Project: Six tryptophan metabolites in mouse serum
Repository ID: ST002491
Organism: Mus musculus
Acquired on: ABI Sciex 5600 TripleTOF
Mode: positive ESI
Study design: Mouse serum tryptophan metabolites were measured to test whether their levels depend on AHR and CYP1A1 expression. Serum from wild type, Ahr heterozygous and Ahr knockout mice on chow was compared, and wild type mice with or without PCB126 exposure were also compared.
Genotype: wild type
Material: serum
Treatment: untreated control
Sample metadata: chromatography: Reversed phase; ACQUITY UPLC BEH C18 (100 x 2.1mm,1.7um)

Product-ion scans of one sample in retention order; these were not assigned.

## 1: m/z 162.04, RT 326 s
73.028/100 116.067/36 148.962/20 116.077/17 144.063/13 57.933/13 70.069/7 130.962/6 72.934/5 102.940/5 55.938/3

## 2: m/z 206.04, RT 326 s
160.110/100 132.078/17 91.056/11 188.116/11 91.047/7 145.083/7 131.072/7 118.069/4 117.064/2

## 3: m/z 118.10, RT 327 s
72.937/100 58.065/76 71.929/40 89.939/34 55.933/29 59.073/20 76.924/6 59.928/6 76.930/4 56.943/4

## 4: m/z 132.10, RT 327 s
90.902/100 72.935/49 73.936/16 71.929/14 55.934/9 62.926/8 90.938/7 77.038/2 56.934/1

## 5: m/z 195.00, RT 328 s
136.042/100 149.075/70 135.038/33

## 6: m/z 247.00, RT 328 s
205.914/100

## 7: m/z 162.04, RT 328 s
73.028/100 116.069/43 144.061/23 70.067/17 146.099/9 99.966/4 98.958/4 130.946/2

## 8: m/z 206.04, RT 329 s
160.115/100 142.112/30 131.056/29 102.065/19 88.023/18 130.059/11 128.899/7 112.074/7

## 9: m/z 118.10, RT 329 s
72.937/100 58.064/95 71.929/57 55.934/40 89.938/34 76.930/32 59.073/25 57.934/6 59.930/5

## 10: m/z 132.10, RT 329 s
90.902/100 72.935/23 55.933/19 71.928/13 73.936/11 62.929/9 90.942/9 103.954/8 56.934/8 113.958/7 102.951/4 89.937/2

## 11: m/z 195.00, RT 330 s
92.058/100 91.055/48 66.042/16 77.038/16 167.064/16 136.051/14 89.064/12 76.039/5 149.099/4

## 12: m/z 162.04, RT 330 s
73.028/100 144.042/35 116.073/29 118.064/26 91.053/20 89.042/14 57.936/12 144.074/11 70.068/11 102.943/10 117.056/10 144.065/8 89.035/7 116.053/7 116.041/5 133.033/4 63.020/4
